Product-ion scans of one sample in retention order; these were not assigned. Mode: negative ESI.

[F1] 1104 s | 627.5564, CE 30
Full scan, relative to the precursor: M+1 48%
72.7533: 100
104.1337: 92
107.4430: 100
285.8899: 97

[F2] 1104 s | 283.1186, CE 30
201.0259: 100

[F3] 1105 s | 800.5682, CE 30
140.0119: 6
148.9532: 6
196.0396: 5
267.2329: 100
281.2484: 42
295.2641: 69
325.3105: 27
339.3280: 6
353.3416: 29

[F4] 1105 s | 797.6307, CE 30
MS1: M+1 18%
112.9859: 100
145.0514: 45
188.2010: 27
249.9312: 25
313.3742: 23
349.6674: 28
425.2369: 29
513.4552: 30
650.1665: 26

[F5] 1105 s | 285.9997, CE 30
59.0137: 100
94.0872: 20
149.9102: 20
152.1057: 21
225.1143: 20

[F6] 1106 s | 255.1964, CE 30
173.0450: 10
255.1978: 100

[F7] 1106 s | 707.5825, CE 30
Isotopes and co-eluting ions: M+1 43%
152.9974: 60
174.8065: 57
201.2367: 48
593.4514: 55
618.5801: 89
637.1728: 49
647.6185: 100

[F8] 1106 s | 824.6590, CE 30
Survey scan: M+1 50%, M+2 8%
171.8089: 5
220.8647: 4
279.2325: 100
279.2689: 6
280.2358: 64
307.2658: 4
367.3589: 33
368.3603: 24

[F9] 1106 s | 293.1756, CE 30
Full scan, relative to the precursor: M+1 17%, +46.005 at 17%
142.8141: 22
150.8936: 25
193.1597: 100
249.1866: 64
293.1775: 64

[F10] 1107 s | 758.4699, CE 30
152.9957: 29
204.9491: 5
275.2023: 15
277.2172: 28
278.2210: 7
284.2729: 6
303.2331: 100
303.2750: 8
304.2373: 13
305.2502: 13
416.4998: 5
437.8259: 5
439.2254: 8

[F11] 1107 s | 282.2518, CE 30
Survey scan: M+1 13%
54.0120: 6
61.0438: 6
201.0254: 7
282.2515: 100

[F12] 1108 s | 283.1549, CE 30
201.0253: 100

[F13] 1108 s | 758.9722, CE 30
104.0839: 4
152.9955: 23
275.2013: 11
277.2173: 27
278.2242: 4
303.1895: 6
303.2332: 100
303.2753: 8
304.2375: 14
305.2485: 21
306.2535: 4
417.2370: 3
439.2283: 9
557.2351: 4

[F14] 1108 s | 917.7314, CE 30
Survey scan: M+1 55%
168.0431: 44
254.9670: 6
387.2753: 6
395.3216: 6
843.6901: 100
844.6978: 13

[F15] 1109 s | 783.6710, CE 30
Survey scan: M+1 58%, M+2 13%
89.9089: 54
100.9340: 100
153.8148: 54
158.9754: 70
167.8808: 66
189.1238: 52
366.6964: 59

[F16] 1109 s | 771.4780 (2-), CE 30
152.9956: 11
303.2328: 100
304.2363: 15
439.2246: 14
440.2283: 3

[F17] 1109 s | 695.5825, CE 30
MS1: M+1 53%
94.9556: 23
141.8491: 24
283.2648: 58
393.3912: 48
635.6133: 100

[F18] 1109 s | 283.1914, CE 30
201.0243: 100

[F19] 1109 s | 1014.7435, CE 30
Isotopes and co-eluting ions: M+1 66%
105.9410: 69
110.1210: 55
301.2165: 100
642.4119: 64
673.1943: 64
698.5082: 62
763.9454: 65
801.0247: 66
872.7330: 63

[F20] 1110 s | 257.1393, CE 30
59.0139: 73
87.0089: 80
153.0922: 48
172.0212: 31
257.1411: 100

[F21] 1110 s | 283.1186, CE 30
282.2516: 2
283.1575: 1
283.1983: 1
283.2641: 100
283.3469: 1

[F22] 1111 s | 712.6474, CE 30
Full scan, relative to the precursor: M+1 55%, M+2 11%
116.0918: 4
190.9119: 4
286.2769: 5
652.6223: 10
653.6282: 100
654.6309: 5

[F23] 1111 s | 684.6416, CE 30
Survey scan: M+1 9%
78.1593: 86
91.3323: 82
93.3284: 73
93.8678: 91
152.7097: 83
198.1328: 100

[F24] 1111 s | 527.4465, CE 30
59.0139: 18
61.9884: 12
121.0296: 11
527.4471: 100

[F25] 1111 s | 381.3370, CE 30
61.9884: 21
65.5847: 21
217.0039: 32
381.3373: 100

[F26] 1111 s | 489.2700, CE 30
59.0138: 100
139.0744: 37
354.4036: 36
489.2745: 63

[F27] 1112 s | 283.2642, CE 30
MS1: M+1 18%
201.0251: 1
283.2642: 100

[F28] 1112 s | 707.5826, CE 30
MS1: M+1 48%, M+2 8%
121.1951: 34
200.5486: 32
664.6243: 100
703.8020: 40

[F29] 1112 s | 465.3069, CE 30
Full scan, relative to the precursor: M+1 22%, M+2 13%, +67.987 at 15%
59.0138: 100
65.2749: 8
70.1755: 8
71.5794: 7
105.3510: 7
129.7317: 7
405.2857: 38

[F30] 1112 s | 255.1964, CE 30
173.0449: 7
255.1982: 100

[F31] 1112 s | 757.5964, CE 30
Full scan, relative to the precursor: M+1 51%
96.1045: 6
121.0295: 7
152.9965: 24
275.2017: 10
277.2186: 16
283.2653: 13
284.2688: 18
285.2702: 11
303.2325: 100
304.2372: 14
305.2492: 27
348.1446: 6
494.2660: 8
536.3406: 7

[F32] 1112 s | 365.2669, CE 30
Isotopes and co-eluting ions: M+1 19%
59.0141: 7
278.8688: 9
283.2637: 100
365.2688: 21

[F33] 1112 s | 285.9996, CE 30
59.0138: 100
64.9752: 18
225.9804: 24
283.3459: 20

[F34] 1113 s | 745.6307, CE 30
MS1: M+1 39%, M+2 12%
78.9193: 100
79.9208: 76
152.9957: 89
396.0702: 67
570.2892: 72
664.6277: 82
685.6448: 81

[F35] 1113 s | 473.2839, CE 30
59.0138: 32
87.0087: 15
87.0358: 8
112.9859: 10
473.2794: 100

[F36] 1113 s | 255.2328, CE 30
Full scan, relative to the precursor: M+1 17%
173.0452: 1
255.2326: 100

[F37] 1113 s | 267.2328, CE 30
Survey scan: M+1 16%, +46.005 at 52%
96.0774: 6
161.7644: 6
267.2327: 100

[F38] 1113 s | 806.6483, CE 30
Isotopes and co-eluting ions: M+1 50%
139.0075: 2
141.0168: 100
664.6256: 3

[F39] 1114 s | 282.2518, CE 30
59.0913: 5
161.0908: 7
201.0267: 8
282.2523: 100

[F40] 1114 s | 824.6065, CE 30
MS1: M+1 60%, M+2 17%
97.0660: 3
100.9335: 100
101.9336: 2
158.9754: 71
159.0664: 4

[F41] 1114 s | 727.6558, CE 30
253.2178: 5
254.2194: 2
281.2490: 2
381.3783: 4
382.3777: 2
423.4058: 3
424.4140: 6
425.4174: 8
436.4143: 4
437.4185: 5
619.6077: 2
631.6199: 3
649.6324: 4
665.6251: 8
666.6315: 18
667.6373: 100
668.6395: 4

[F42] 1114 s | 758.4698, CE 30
92.9753: 11
121.0292: 100
122.0329: 16
146.9759: 11
152.9971: 27
219.1149: 11
233.0243: 11
277.2177: 28
279.2326: 16
283.2650: 50
284.2656: 55
285.2698: 24
303.2329: 77
304.2366: 16
305.2485: 18
309.2826: 17
351.7739: 12
423.0648: 11
697.6676: 16

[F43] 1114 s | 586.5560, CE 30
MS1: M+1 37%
61.9883: 18
65.9123: 19
76.9792: 15
125.0383: 16
338.3424: 31
586.5559: 100

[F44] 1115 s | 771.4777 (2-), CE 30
152.9959: 11
295.2654: 4
303.2328: 100
304.2364: 20
439.2238: 13
440.2285: 3

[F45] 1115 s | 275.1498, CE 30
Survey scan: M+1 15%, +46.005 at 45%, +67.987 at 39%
59.0138: 65
143.0718: 43
275.1517: 100

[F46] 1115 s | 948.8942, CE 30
168.0438: 19
194.1084: 6
210.8370: 5
283.2658: 6
422.4013: 8
438.3984: 6
664.6231: 100
665.6331: 15
875.7199: 48

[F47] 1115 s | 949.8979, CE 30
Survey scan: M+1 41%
168.0429: 68
664.6276: 25
665.6277: 62
666.6365: 8
789.3400: 6
875.7208: 100
876.7252: 36

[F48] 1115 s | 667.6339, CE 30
345.6705: 3
352.3713: 3
353.3672: 5
381.3700: 4
422.4004: 3
423.4010: 6
424.4122: 10
425.4161: 10
437.4210: 5
440.3991: 3
475.3574: 3
607.5815: 4
619.6136: 5
649.6273: 5
667.6360: 100

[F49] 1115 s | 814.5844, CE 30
88.0093: 3
140.0118: 3
148.9521: 36
196.0383: 4
267.2339: 5
281.2091: 4
281.2485: 100
282.2527: 5
295.2641: 39
309.2789: 25
325.3132: 9
338.7617: 3
339.3279: 12
353.3420: 41
367.3629: 5

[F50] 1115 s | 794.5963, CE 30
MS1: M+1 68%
100.9334: 88
125.1308: 5
129.0203: 8
129.0556: 18
158.9749: 49
181.0502: 6
220.0742: 17
234.2208: 5
235.0976: 41
243.1316: 6
664.6197: 8
765.5802: 100
780.6058: 92

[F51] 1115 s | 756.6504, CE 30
121.0293: 49
163.0616: 3
241.2189: 2
253.2166: 3
281.2475: 2
283.2644: 46
284.2678: 29
365.3777: 2
383.3545: 3
410.0177: 2
410.4008: 3
411.3839: 12
426.3927: 3
454.4264: 7
466.4308: 2
484.2062: 2
639.6239: 2
696.4954: 3
696.6517: 100
697.6543: 17

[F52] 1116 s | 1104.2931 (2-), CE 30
152.9964: 12
162.5573: 3
181.9874: 4
299.4705: 4
303.2329: 100
303.2744: 6
304.2347: 17
309.4319: 4
418.7411: 3
439.2253: 19
440.2289: 7
455.3012: 4
1239.7344: 4
1636.9327: 4

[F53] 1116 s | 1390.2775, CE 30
276.2349: 29
584.1327: 30
664.6256: 100
930.5010: 30
968.1028: 29
1154.4708: 28
1386.2889: 28

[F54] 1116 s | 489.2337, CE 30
54.9782: 64
59.0141: 100
87.0090: 65
94.1064: 65
177.0013: 57
375.3082: 63

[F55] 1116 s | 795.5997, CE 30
85.0653: 5
100.9338: 10
108.9494: 3
135.8472: 3
158.9750: 9
167.0347: 7
181.0502: 5
220.0739: 27
235.0973: 56
303.1643: 5
537.9535: 3
765.5811: 100
766.5810: 14
780.6063: 94
781.6117: 18

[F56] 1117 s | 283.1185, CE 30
201.0257: 100

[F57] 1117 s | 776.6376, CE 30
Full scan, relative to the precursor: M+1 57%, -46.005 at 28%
245.8538: 47
347.3793: 47
716.5947: 100
773.7685: 56

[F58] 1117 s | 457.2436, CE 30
59.0138: 100
71.9625: 29
124.8339: 34
157.8758: 31
330.2061: 33
372.6601: 32

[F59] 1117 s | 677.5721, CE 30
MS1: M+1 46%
117.9096: 96
236.2955: 82
268.0951: 98
286.8935: 96
312.0657: 99
511.2321: 100

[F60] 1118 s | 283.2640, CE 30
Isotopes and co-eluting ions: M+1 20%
201.0259: 1
283.2640: 100

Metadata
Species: Caenorhabditis elegans
Mass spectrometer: Thermo Orbitrap ID-X Tribrid
Study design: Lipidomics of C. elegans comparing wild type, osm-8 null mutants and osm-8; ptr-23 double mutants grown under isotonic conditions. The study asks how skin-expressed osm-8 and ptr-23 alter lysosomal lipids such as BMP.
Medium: NGM plates with OP50, 51 mM NaCl
Method: negative mode lipidomics, C18
Time: day 1 adult
Genotype: wild type
Material: whole worms (day 1 adults)
Title: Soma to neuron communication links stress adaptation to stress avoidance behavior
